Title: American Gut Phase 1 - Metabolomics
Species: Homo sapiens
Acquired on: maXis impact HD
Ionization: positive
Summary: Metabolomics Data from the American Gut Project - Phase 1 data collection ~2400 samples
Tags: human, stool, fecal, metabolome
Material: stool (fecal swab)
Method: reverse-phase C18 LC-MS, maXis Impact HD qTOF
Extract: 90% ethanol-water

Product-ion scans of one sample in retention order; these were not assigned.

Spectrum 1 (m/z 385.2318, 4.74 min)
[93.0708 7.7], [147.1140 7.6], [169.0955 10.2],
[231.1351 8.7], [263.1126 7.7], [323.1467 12.8],
[368.2267 8.9], [383.0941 9.0], [383.1680 90.3],
[385.2354 100.0]

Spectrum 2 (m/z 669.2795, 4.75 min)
[89.0596 12.9], [227.1612 13.6], [369.1693 11.4],
[489.2155 16.7], [549.2225 12.9], [609.2476 26.2],
[643.4073 13.2], [666.8743 14.5], [667.3872 15.1],
[669.2707 100.0]

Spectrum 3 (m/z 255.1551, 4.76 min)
[89.0587 9.4], [127.0754 10.6], [133.9085 6.7],
[136.0811 6.7], [154.0623 9.1], [194.0625 10.3],
[195.1324 10.9], [204.0988 9.7], [227.1559 7.6],
[255.1533 100.0]

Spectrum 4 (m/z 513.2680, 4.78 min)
[99.0805 8.1], [172.1186 7.9], [191.1519 9.6],
[281.1905 8.1], [293.1069 8.1], [491.2118 9.4],
[510.3377 8.6], [511.2434 12.3], [511.3112 11.8],
[513.2667 100.0]

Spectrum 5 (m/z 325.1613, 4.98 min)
[81.0682 10.4], [98.9837 11.5], [109.0971 5.9],
[115.0505 7.0], [183.1344 8.8], [214.0677 5.1],
[269.1348 5.1], [302.2558 4.8], [323.1792 20.5],
[325.1584 100.0]

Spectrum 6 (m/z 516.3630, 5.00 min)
[89.0587 4.5], [133.0850 3.8], [171.1367 100.0],
[172.1401 9.2], [177.1110 2.2], [497.3311 16.1],
[498.3333 4.0], [514.3582 21.2]

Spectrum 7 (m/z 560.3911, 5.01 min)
[89.0584 4.7], [133.0846 5.6], [171.1368 100.0],
[172.1399 11.7], [177.1095 2.1], [541.3575 15.5],
[542.3618 4.7], [558.3846 38.0]

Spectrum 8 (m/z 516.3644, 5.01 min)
[89.0577 4.5], [133.0839 3.9], [171.1367 100.0],
[172.1400 9.8], [497.3315 17.3], [498.3380 5.0],
[514.3572 21.1]

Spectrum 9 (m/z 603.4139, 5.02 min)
[89.0585 5.1], [133.0852 5.6], [171.1369 100.0],
[172.1399 11.0], [177.1109 2.2], [585.3839 12.9],
[586.3912 4.4], [603.4137 13.6]

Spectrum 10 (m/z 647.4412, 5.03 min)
[89.0585 6.6], [133.0839 7.2], [171.1367 100.0],
[172.1392 9.6], [177.1095 4.0], [629.4113 14.8],
[630.4155 6.3], [647.4416 27.0]

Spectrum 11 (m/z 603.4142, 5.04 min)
[89.0583 5.9], [133.0847 4.9], [171.1368 100.0],
[172.1407 10.2], [585.3856 15.3], [586.3893 4.0],
[603.4149 14.3]

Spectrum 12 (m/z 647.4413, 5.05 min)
[89.0586 7.6], [133.0839 6.2], [171.1367 100.0],
[172.1396 10.9], [177.1106 2.6], [629.4099 16.5],
[630.4140 6.0], [647.4401 28.4]

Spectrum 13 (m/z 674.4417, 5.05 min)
[89.0590 6.1], [133.0849 7.8], [171.1368 100.0],
[172.1406 12.2], [177.1096 7.0], [221.1344 2.1],
[674.4450 5.7]

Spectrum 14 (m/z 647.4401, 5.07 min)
[89.0587 5.8], [133.0844 6.9], [171.1368 100.0],
[172.1401 10.3], [177.1093 3.0], [629.4111 10.8],
[630.4170 3.8], [647.4424 16.3]

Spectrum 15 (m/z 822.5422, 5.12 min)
[89.0588 7.7], [127.1084 3.5], [133.0843 11.0],
[171.1374 99.9], [172.1397 12.1], [177.1118 5.3],
[303.2160 2.5], [805.5211 5.5], [806.5297 2.2],
[822.5425 100.0]

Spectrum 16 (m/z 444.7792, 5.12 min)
[89.0599 5.0], [133.0823 12.7], [171.1370 100.0],
[172.1410 11.4], [175.0961 4.7], [205.1608 5.6],
[229.1568 4.4], [268.1451 4.3], [427.2864 4.4],
[436.7751 5.1]

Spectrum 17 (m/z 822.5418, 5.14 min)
[89.0588 10.0], [133.0843 9.1], [171.1367 100.0],
[172.1423 8.7], [177.1129 4.4], [779.3853 3.5],
[805.5280 3.2], [806.5206 6.1], [819.4792 3.5],
[822.5422 48.0]

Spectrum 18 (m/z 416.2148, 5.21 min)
[85.0283 2.6], [107.0852 4.0], [119.0839 100.0],
[120.0871 9.2], [129.0557 2.1], [135.0785 14.3],
[136.0842 3.1], [391.1483 2.1]

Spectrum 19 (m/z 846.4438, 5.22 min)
[119.0844 87.1], [135.0795 40.8], [281.1339 23.0],
[282.1408 7.3], [415.2110 100.0], [416.2162 26.9],
[417.2159 8.2], [432.2374 38.0], [433.2405 8.7],
[437.1930 22.7]

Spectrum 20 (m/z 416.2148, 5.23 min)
[107.0843 2.3], [119.0840 100.0], [120.0878 10.1],
[129.0551 2.9], [135.0798 12.7], [136.0839 2.1],
[281.1367 2.6], [416.2143 2.3]

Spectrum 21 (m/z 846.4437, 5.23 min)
[119.0844 65.7], [120.0873 6.3], [135.0795 28.9],
[147.0638 5.7], [281.1395 14.6], [415.2097 100.0],
[416.2119 20.7], [417.2140 4.5], [432.2386 29.0],
[437.1964 16.9]

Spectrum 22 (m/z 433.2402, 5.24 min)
[119.0846 100.0], [135.0796 47.9], [136.0813 8.7],
[147.0633 6.6], [281.1397 10.1], [406.1649 7.3],
[415.2073 41.7], [416.2173 7.0], [417.2134 7.1],
[423.1786 6.2]

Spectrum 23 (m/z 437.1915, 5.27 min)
[135.1142 4.0], [201.1224 3.7], [209.9701 3.6],
[233.0756 3.8], [245.0129 3.7], [338.1373 5.5],
[413.8573 3.7], [430.1174 4.8], [435.2663 3.7],
[437.1924 100.0]

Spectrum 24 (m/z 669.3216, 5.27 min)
[76.9640 13.4], [133.0861 22.8], [309.2008 11.8],
[353.1897 12.3], [357.1474 100.0], [358.1618 13.9],
[360.1397 14.9], [489.3293 11.5], [630.2324 12.6],
[669.3122 24.1]

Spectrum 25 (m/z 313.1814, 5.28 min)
[85.0991 17.3], [91.0525 100.0], [105.0651 28.0],
[116.0584 26.8], [119.0867 19.0], [149.1014 14.9],
[176.1473 19.6], [182.0486 19.6], [212.0749 18.5],
[283.1601 21.4]

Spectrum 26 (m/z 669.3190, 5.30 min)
[343.1317 13.8], [348.8433 8.6], [355.1426 7.6],
[357.1451 100.0], [358.1472 20.9], [375.1528 10.2],
[571.3361 8.2], [572.3504 18.8], [646.3972 7.8],
[667.3247 9.3]

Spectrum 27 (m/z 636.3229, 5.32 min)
[157.0991 22.9], [199.1492 100.0], [257.1865 50.2],
[259.1717 26.2], [399.2087 36.2], [557.2991 29.2],
[559.2772 60.9], [579.2866 32.8], [633.3787 24.7],
[634.3593 30.2]

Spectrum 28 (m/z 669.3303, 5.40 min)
[133.0873 11.6], [143.0869 7.1], [173.1292 4.9],
[337.1673 5.5], [357.1456 100.0], [358.1513 30.3],
[359.1561 7.9], [666.3867 6.9], [666.4359 5.1],
[667.3417 8.1]

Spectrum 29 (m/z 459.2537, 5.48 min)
[89.0620 14.6], [125.0937 9.7], [184.0769 13.3],
[205.1911 10.1], [251.1794 10.1], [341.1853 12.7],
[351.1330 10.1], [399.2351 10.4], [439.3646 10.7],
[459.2586 100.0]

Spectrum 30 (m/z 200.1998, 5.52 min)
[181.1514 5.8], [200.2001 100.0]

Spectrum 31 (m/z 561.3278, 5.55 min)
[133.0875 34.2], [173.1363 23.6], [199.1375 15.0],
[201.1622 36.2], [261.1843 33.9], [277.2125 17.6],
[379.2492 18.6], [439.2637 23.6], [559.3071 21.9],
[561.3245 100.0]

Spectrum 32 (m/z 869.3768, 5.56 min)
[89.0580 15.6], [221.1328 10.1], [307.2061 10.4],
[629.2996 12.3], [749.3542 10.6], [809.3586 30.4],
[810.3549 22.7], [849.4564 11.1], [865.4997 11.4],
[869.3696 100.0]

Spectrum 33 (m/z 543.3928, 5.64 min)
[89.0586 3.6], [133.0835 3.2], [199.1683 100.0],
[200.1719 12.6], [525.3632 14.1], [526.3676 4.0],
[543.3931 6.6]

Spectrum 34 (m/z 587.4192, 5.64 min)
[89.0582 4.9], [133.0839 4.9], [199.1680 100.0],
[200.1718 9.9], [569.3889 19.5], [570.3909 6.1],
[587.4189 15.0]

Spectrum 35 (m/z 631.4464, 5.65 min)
[89.0589 5.1], [133.0843 6.2], [199.1680 100.0],
[200.1714 10.7], [613.4159 11.2], [614.4185 3.5],
[631.4453 14.3]

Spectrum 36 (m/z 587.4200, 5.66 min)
[89.0580 3.5], [133.0840 4.5], [199.1682 100.0],
[200.1715 12.0], [569.3892 20.1], [570.3909 6.1],
[587.4193 17.7]

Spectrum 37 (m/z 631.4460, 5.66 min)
[89.0582 4.9], [133.0845 4.8], [199.1682 100.0],
[200.1714 12.0], [613.4167 9.3], [614.4198 3.5],
[631.4453 11.8]

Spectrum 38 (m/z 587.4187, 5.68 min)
[89.0586 3.6], [133.0849 5.1], [177.1107 2.4],
[199.1681 100.0], [200.1717 13.2], [569.3894 14.9],
[570.3931 4.5], [587.4184 11.5]

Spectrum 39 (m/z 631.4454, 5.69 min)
[89.0582 6.1], [133.0841 6.4], [199.1680 100.0],
[200.1711 12.3], [613.4164 12.8], [614.4175 3.6],
[631.4474 14.3]

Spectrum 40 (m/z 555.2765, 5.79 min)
[145.1043 10.6], [177.1267 19.1], [199.1687 12.2],
[209.1256 11.1], [282.2829 10.9], [375.2189 17.8],
[451.2655 12.2], [496.2538 13.5], [553.3320 46.7],
[555.2755 100.0]

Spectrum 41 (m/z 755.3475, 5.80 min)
[131.0844 12.2], [145.1022 12.6], [453.2658 12.2],
[515.2577 21.1], [575.2782 16.9], [693.3363 20.9],
[695.3247 26.2], [696.3311 12.0], [753.3704 97.3],
[755.3508 100.0]

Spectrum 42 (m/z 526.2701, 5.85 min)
[147.1136 25.3], [203.1801 22.9], [345.2036 34.3],
[405.2215 44.1], [411.1594 15.4], [465.2463 67.8],
[466.2531 17.2], [523.2858 70.8], [524.2905 35.6],
[526.2704 100.0]

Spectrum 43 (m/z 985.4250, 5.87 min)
[195.1147 67.8], [371.1636 49.5], [483.2675 43.5],
[525.2668 42.6], [683.3420 47.8], [807.4738 52.2],
[865.4011 38.2], [866.4058 44.3], [923.4178 42.6],
[983.4634 100.0]

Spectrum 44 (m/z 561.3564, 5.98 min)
[89.0578 17.2], [159.1134 6.0], [193.1109 7.9],
[371.8932 6.6], [508.7209 6.1], [512.3174 16.3],
[512.8442 9.6], [558.3352 10.8], [559.3801 19.3],
[561.3584 100.0]

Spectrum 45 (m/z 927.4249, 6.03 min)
[567.2909 10.5], [627.3170 19.4], [748.3505 11.9],
[807.3785 9.8], [808.3843 9.5], [826.5598 9.8],
[865.4249 18.5], [867.4086 19.0], [925.4353 63.7],
[927.4286 100.0]

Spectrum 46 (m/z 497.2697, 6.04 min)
[89.0569 11.4], [175.0809 9.2], [227.2038 14.5],
[294.2181 9.4], [377.2274 10.1], [437.2510 14.5],
[446.2871 19.3], [463.3249 16.2], [495.2748 13.4],
[497.2705 100.0]

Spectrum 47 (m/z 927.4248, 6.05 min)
[195.1160 12.2], [625.3354 14.1], [627.3135 21.7],
[747.3816 12.0], [805.4055 15.0], [826.5604 11.5],
[865.4138 14.3], [867.4083 21.5], [925.4421 100.0],
[927.4288 66.3]

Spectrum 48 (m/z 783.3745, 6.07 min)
[133.0865 33.1], [483.2791 28.4], [664.3322 21.1],
[723.3929 20.2], [724.3660 27.8], [779.5286 22.1],
[780.3861 19.2], [780.5081 23.3], [781.3980 93.7],
[783.3791 100.0]

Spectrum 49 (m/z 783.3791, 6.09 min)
[177.1120 16.3], [229.1418 14.1], [603.3088 13.6],
[661.3417 12.0], [663.3467 11.4], [721.3731 16.8],
[723.3689 18.4], [724.3605 10.6], [781.4020 100.0],
[783.3793 81.3]

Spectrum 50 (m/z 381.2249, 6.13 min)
[129.0454 6.7], [177.1654 5.8], [264.2660 5.8],
[299.1667 6.2], [321.1993 29.9], [323.2161 6.2],
[341.2150 11.0], [379.1500 8.3], [379.2511 5.4],
[381.2212 100.0]

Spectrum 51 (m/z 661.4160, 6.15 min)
[87.0415 21.6], [89.0584 97.0], [124.0790 18.8],
[133.0848 100.0], [177.1119 40.4], [221.1384 18.2],
[247.2037 19.3], [265.1622 32.5], [291.2298 21.2],
[659.4006 27.9]

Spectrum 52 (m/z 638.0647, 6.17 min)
[85.0998 23.4], [89.0580 81.4], [133.0848 100.0],
[177.1118 68.4], [247.2041 28.0], [291.2317 30.3],
[630.7351 24.9], [636.0691 44.8], [636.4071 47.6],
[638.0583 82.1]

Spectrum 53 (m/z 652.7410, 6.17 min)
[89.0584 67.3], [121.0640 43.5], [133.0849 92.1],
[177.1093 74.1], [221.1371 45.1], [247.2061 30.5],
[291.2289 35.8], [650.7475 51.6], [651.0811 55.4],
[652.7325 100.0]

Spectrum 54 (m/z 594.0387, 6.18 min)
[85.0997 25.1], [89.0582 78.4], [121.0631 26.0],
[124.0795 23.4], [133.0840 100.0], [177.1114 66.8],
[221.1366 33.4], [227.1986 27.5], [247.2042 34.1],
[594.0339 25.4]

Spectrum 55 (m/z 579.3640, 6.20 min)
[85.1001 39.2], [89.0581 100.0], [121.0642 25.0],
[133.0845 90.6], [177.1116 75.8], [188.1025 21.6],
[221.1378 29.9], [247.2038 29.1], [451.2303 22.4],
[579.3578 43.7]

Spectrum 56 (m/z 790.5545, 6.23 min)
[89.0585 8.8], [133.0844 12.3], [177.1105 5.0],
[227.1992 100.0], [228.2031 16.6], [291.2307 3.5],
[773.5294 3.4], [788.5237 4.6], [789.0241 4.9],
[790.5549 45.5]

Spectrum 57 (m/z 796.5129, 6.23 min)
[89.0578 2.5], [133.0844 2.9], [227.2010 3.2],
[228.2017 2.3], [595.3311 2.5], [793.4761 12.0],
[793.9797 10.5], [794.4800 5.9], [794.9863 2.4],
[796.5133 100.0]

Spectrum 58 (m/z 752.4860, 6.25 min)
[89.0586 2.5], [133.0847 3.1], [177.1110 2.1],
[227.2000 2.4], [228.2033 2.0], [551.3050 3.1],
[749.4522 7.3], [749.9521 6.8], [750.4553 3.6],
[752.4865 100.0]

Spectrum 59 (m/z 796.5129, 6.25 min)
[133.0844 2.6], [177.1102 1.8], [227.1994 3.0],
[228.2019 2.1], [595.3304 2.0], [792.5609 2.7],
[793.4779 7.2], [793.9808 4.7], [794.4806 2.2],
[796.5132 100.0]

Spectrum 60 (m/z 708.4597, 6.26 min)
[89.0583 2.3], [133.0849 2.1], [177.1103 1.6],
[507.2763 3.5], [705.4250 3.2], [705.9269 2.9],
[706.4286 1.6], [708.4600 100.0]

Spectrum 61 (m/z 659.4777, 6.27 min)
[89.0585 6.2], [133.0846 6.9], [177.1109 2.6],
[227.1996 100.0], [228.2030 14.6], [641.4477 8.1],
[642.4520 3.4], [659.4780 15.3]

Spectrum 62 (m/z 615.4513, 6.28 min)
[89.0583 4.1], [133.0843 5.3], [177.1104 2.2],
[227.1996 100.0], [228.2028 15.2], [597.4207 11.1],
[598.4249 3.5], [615.4507 12.3]

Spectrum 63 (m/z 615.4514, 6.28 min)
[89.0587 4.5], [133.0846 6.2], [177.1114 3.0],
[227.1995 100.0], [228.2033 15.2], [597.4210 16.7],
[598.4254 6.3], [615.4509 18.6]

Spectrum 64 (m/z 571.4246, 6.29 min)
[89.0589 4.0], [133.0848 4.4], [227.1994 100.0],
[228.2032 14.1], [553.3947 13.6], [554.3981 3.8],
[571.4249 8.8]

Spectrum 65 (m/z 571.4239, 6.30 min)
[89.0585 4.0], [133.0844 5.3], [177.1105 2.9],
[227.1996 100.0], [228.2028 15.4], [553.3951 20.3],
[554.3981 6.0], [571.4250 13.6]

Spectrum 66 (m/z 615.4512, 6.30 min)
[89.0584 4.9], [133.0844 5.0], [177.1109 2.9],
[227.1995 100.0], [228.2029 15.6], [597.4218 12.7],
[598.4246 4.2], [615.4515 14.4]

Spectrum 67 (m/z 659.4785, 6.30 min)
[89.0587 5.1], [133.0844 6.3], [177.1108 2.5],
[227.1996 100.0], [228.2030 16.6], [641.4467 9.2],
[642.4503 3.8], [659.4788 14.4]

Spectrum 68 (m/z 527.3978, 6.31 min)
[89.0585 2.9], [133.0842 3.8], [227.1994 100.0],
[228.2029 15.0], [509.3680 15.0], [510.3726 4.0],
[527.3984 4.6]

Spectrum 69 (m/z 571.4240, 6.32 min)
[89.0587 4.2], [133.0848 4.4], [177.1116 2.0],
[227.1997 100.0], [228.2032 17.5], [553.3955 15.5],
[554.3994 4.4], [571.4240 9.4]

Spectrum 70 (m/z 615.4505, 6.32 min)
[89.0584 4.8], [133.0842 4.9], [177.1098 2.5],
[227.1994 100.0], [228.2026 14.3], [597.4208 11.3],
[598.4254 4.3], [615.4503 11.4]

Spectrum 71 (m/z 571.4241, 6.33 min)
[89.0582 3.5], [133.0849 4.3], [227.1996 100.0],
[228.2029 15.1], [553.3941 12.9], [554.3996 4.5],
[571.4249 8.8]

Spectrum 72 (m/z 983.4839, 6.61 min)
[683.3807 7.7], [743.3937 9.5], [863.4358 7.4],
[921.4686 5.9], [923.4684 14.7], [924.4691 9.7],
[979.4830 7.1], [981.5034 47.2], [981.6361 9.6],
[983.4890 100.0]

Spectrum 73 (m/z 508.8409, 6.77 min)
[89.0580 13.9], [133.0856 16.5], [211.2017 5.8],
[227.2000 15.5], [255.2305 100.0], [256.2335 17.3],
[500.3286 6.0], [500.8289 6.4], [506.4053 5.5],
[507.2895 13.1]

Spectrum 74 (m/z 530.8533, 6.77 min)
[87.0430 5.3], [89.0577 10.1], [123.1138 5.2],
[133.0856 18.0], [231.2060 6.1], [255.2313 100.0],
[256.2355 23.9], [522.3293 5.6], [522.8416 6.1],
[529.3352 16.6]

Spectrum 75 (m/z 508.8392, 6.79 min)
[89.0575 9.5], [133.0833 7.2], [177.1137 7.1],
[227.1994 29.0], [255.2305 100.0], [256.2350 18.9],
[395.2251 4.3], [500.3197 8.6], [507.2876 8.7],
[508.8436 7.6]

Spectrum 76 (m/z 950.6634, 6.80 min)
[89.0578 7.6], [133.0843 7.8], [177.1108 3.9],
[255.2304 100.0], [256.2362 12.8], [257.2395 2.8],
[947.6041 2.3], [950.6674 31.7]

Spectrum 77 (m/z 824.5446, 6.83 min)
[255.2308 4.3], [256.2328 2.6], [595.3293 2.8],
[820.5873 1.8], [824.5443 100.0]

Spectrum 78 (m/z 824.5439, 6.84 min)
[255.2305 2.6], [256.2334 2.8], [595.3320 2.9],
[820.5938 2.7], [821.6023 1.3], [824.5447 100.0]

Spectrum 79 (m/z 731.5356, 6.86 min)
[89.0587 5.6], [133.0841 6.1], [177.1100 2.3],
[255.2309 100.0], [256.2343 17.3], [257.2347 2.3],
[713.5056 5.5], [714.5063 2.3], [731.5355 16.2]

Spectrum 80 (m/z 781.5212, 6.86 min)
[779.5142 100.0], [781.5198 10.1]

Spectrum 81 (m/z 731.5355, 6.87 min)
[89.0584 5.3], [133.0845 7.3], [177.1104 2.3],
[255.2311 100.0], [256.2343 15.9], [257.2360 2.2],
[713.5041 10.3], [714.5092 2.9], [731.5364 28.3]

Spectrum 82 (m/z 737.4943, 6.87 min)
[735.4879 100.0], [737.4937 10.2]

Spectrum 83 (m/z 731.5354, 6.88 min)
[89.0585 4.3], [133.0847 6.3], [255.2310 100.0],
[256.2343 15.7], [713.5052 6.3], [714.5118 2.3],
[731.5364 16.2]

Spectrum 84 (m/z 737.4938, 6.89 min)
[735.4882 100.0], [737.4948 11.0]

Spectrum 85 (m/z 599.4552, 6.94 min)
[89.0588 3.7], [133.0842 4.7], [177.1103 2.4],
[255.2309 100.0], [256.2343 17.8], [581.4261 17.5],
[582.4294 6.1], [599.4572 16.1]

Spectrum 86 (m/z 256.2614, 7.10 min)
[87.0609 1.3], [88.0360 1.7], [88.0738 2.9],
[95.0793 1.5], [102.0870 1.6], [111.1162 1.3],
[131.0483 1.6], [135.1133 1.5], [164.0397 1.2],
[256.2633 100.0]

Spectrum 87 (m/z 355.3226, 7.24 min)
[75.0256 10.8], [109.0999 16.9], [111.1154 10.5],
[117.0708 11.7], [313.2905 18.2], [331.3033 100.0],
[332.3036 25.5], [353.1689 12.0], [353.2309 12.6],
[353.2814 16.0]

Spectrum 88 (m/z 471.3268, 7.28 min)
[135.1188 10.4], [147.1156 6.7], [213.1624 6.4],
[239.1555 8.7], [269.1752 9.0], [279.2216 9.2],
[343.2421 8.1], [427.3438 6.7], [469.3097 14.6],
[471.3295 100.0]

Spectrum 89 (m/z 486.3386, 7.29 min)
[89.0580 100.0], [117.0890 59.1], [131.0647 84.1],
[133.0809 59.1], [204.1481 68.2], [227.2092 75.0],
[270.1217 63.6], [296.2108 72.7], [335.7588 68.2],
[341.2705 75.0]

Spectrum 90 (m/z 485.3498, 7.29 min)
[90.0599 7.0], [117.0887 12.3], [163.1498 7.0],
[175.1509 9.8], [199.1223 13.0], [222.1956 6.5],
[225.1816 7.0], [314.2716 8.0], [436.0840 8.3],
[485.3465 100.0]

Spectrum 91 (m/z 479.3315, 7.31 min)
[89.0584 14.9], [169.1541 8.2], [190.1200 8.4],
[201.1293 10.6], [209.1517 7.9], [239.0487 8.4],
[269.2429 23.8], [283.2543 10.2], [414.3496 12.1],
[479.3328 100.0]

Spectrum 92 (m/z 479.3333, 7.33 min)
[133.0833 10.6], [146.0930 11.4], [177.0815 9.3],
[227.2011 8.8], [269.2456 20.9], [283.2597 19.4],
[285.2738 11.6], [333.2178 9.8], [459.3458 9.8],
[479.3318 100.0]

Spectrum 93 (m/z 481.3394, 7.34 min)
[85.0986 13.5], [89.0587 31.5], [133.0838 40.0],
[177.1127 25.3], [187.0999 7.8], [195.1326 8.8],
[221.1375 6.7], [283.2643 100.0], [284.2680 21.8],
[479.3314 49.1]

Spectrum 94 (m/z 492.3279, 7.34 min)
[89.0591 18.2], [133.0815 14.5], [135.1134 7.1],
[171.1378 25.4], [172.1436 11.4], [177.1122 9.6],
[239.2393 9.0], [283.2611 100.0], [284.2637 24.3],
[366.2639 6.9]

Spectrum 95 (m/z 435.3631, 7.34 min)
[89.0583 51.4], [98.9820 100.0], [107.0688 24.3],
[116.9965 24.3], [133.0846 46.7], [138.1328 29.0],
[259.0970 24.3], [285.2816 26.2], [377.2702 76.6],
[392.3545 37.4]

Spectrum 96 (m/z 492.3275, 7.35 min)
[89.0596 9.0], [95.0838 4.3], [133.0853 5.4],
[171.1353 14.5], [177.1123 6.1], [232.1335 5.3],
[239.2319 4.9], [283.2623 100.0], [284.2657 15.7],
[373.2121 3.9]

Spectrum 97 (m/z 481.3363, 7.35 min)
[89.0591 15.6], [131.0684 2.9], [133.0854 19.7],
[177.1106 16.8], [221.1296 5.3], [239.1582 2.9],
[283.2621 100.0], [284.2654 18.2], [285.2685 3.3],
[479.3340 13.5]

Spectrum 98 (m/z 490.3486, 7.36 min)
[89.0598 7.8], [133.0872 2.7], [144.0751 3.4],
[171.1342 7.7], [177.1069 4.7], [239.2359 3.9],
[283.2619 100.0], [284.2667 13.1], [488.2922 5.0],
[488.8060 3.6]

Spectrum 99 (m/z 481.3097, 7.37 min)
[87.0435 6.0], [89.0581 21.1], [133.0838 18.8],
[166.0913 4.4], [177.1101 8.1], [283.2610 100.0],
[284.2665 15.1], [285.2725 5.6], [479.3311 9.6],
[481.3055 78.4]

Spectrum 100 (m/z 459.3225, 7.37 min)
[81.0703 4.5], [85.1008 4.0], [89.0582 19.9],
[133.0844 28.1], [177.1100 10.8], [221.1392 9.6],
[283.2617 100.0], [284.2683 16.2], [285.2722 5.1],
[457.3481 50.7]

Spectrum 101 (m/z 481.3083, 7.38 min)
[89.0585 11.6], [95.0819 4.1], [102.0679 3.0],
[133.0838 14.6], [177.1086 4.5], [221.1354 5.1],
[283.2610 75.9], [284.2680 16.0], [479.3250 6.5],
[481.3073 100.0]

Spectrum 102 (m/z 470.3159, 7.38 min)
[83.0835 5.8], [89.0581 14.6], [95.0853 4.8],
[99.0852 2.8], [188.1038 11.5], [239.2350 9.8],
[254.1461 5.4], [283.2632 100.0], [284.2650 21.9],
[470.3105 7.6]

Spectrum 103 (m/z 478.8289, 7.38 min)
[81.0688 3.7], [89.0585 12.1], [133.0845 21.5],
[155.1008 3.7], [177.1090 5.5], [188.1006 4.1],
[210.1200 5.0], [239.2317 3.4], [283.2613 100.0],
[284.2638 9.2]

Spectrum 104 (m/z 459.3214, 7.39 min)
[87.0422 5.5], [89.0581 21.0], [133.0863 18.1],
[155.0957 4.8], [177.1120 8.5], [283.2617 100.0],
[284.2645 15.8], [285.2808 3.4], [310.3184 3.4],
[457.3517 25.5]

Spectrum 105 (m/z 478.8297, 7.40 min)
[81.0697 2.6], [89.0580 19.7], [95.0846 3.1],
[133.0845 6.7], [177.1145 4.6], [221.1401 4.6],
[239.2337 3.0], [283.2620 100.0], [284.2657 6.5],
[285.2735 2.7]

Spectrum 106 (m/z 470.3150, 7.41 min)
[85.0986 5.7], [87.0423 4.5], [123.1158 4.7],
[133.0836 6.6], [144.0788 4.7], [283.2610 100.0],
[284.2644 19.8], [285.2741 4.9], [351.1967 6.5],
[470.3123 9.2]

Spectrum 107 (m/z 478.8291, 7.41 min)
[89.0596 14.1], [98.9876 4.6], [133.0850 12.5],
[177.1099 15.2], [255.2279 12.8], [283.2204 6.6],
[283.2621 100.0], [284.2659 36.8], [320.6797 5.7],
[470.3102 8.5]

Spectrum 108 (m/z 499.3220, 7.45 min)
[89.0599 6.8], [109.0971 5.7], [120.1075 5.8],
[131.0665 4.6], [147.1226 4.9], [168.1054 4.0],
[247.2391 4.6], [441.3168 4.9], [497.3470 25.3],
[499.3271 100.0]

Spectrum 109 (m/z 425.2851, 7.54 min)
[83.0826 4.4], [89.0627 5.6], [107.0862 6.1],
[165.0935 14.6], [225.1892 6.6], [231.1375 5.0],
[322.3171 5.0], [381.8901 5.0], [387.6636 6.1],
[425.2831 100.0]

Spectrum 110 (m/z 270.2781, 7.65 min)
[84.0846 1.9], [85.0990 3.6], [99.1158 1.9],
[151.1476 1.6], [189.1103 2.1], [270.2765 100.0]

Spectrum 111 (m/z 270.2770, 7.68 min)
[85.1032 1.6], [139.1073 2.4], [181.1654 2.4],
[268.3118 3.3], [270.2791 100.0]

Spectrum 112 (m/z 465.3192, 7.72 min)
[98.9831 13.0], [133.0867 8.1], [210.0441 10.8],
[223.2095 7.8], [283.2568 10.0], [345.2788 16.9],
[347.2672 7.3], [405.3014 35.0], [463.2974 10.3],
[465.3156 100.0]

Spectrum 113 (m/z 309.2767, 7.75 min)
[83.0842 7.4], [95.0833 5.9], [109.0765 6.4],
[121.1033 6.9], [134.0865 5.9], [141.0883 5.4],
[149.0586 6.6], [257.1855 6.9], [258.8607 6.9],
[309.2746 100.0]

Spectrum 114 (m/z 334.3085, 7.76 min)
[95.0850 9.3], [97.0655 14.5], [102.0621 7.8],
[112.0762 12.3], [117.0677 7.8], [121.0958 7.8],
[155.9741 8.4], [166.1218 9.6], [191.1757 8.1],
[334.3053 100.0]

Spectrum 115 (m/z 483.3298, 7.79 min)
[481.2869 2.8], [481.3494 100.0], [483.3311 12.5]

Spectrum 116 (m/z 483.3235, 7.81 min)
[481.3499 100.0], [483.3301 14.5]

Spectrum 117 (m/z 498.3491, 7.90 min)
[87.0448 6.2], [89.0581 28.2], [90.0643 6.1],
[133.0846 26.7], [155.0947 7.2], [177.1130 16.7],
[311.2921 100.0], [312.2955 29.0], [495.3230 17.5],
[498.3506 20.2]

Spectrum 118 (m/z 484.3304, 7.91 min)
[89.0574 10.1], [97.0992 9.9], [123.1139 7.2],
[166.1179 7.2], [199.0913 7.2], [311.2930 100.0],
[312.2993 14.1], [430.9461 8.4], [481.3490 17.9],
[482.3497 8.9]
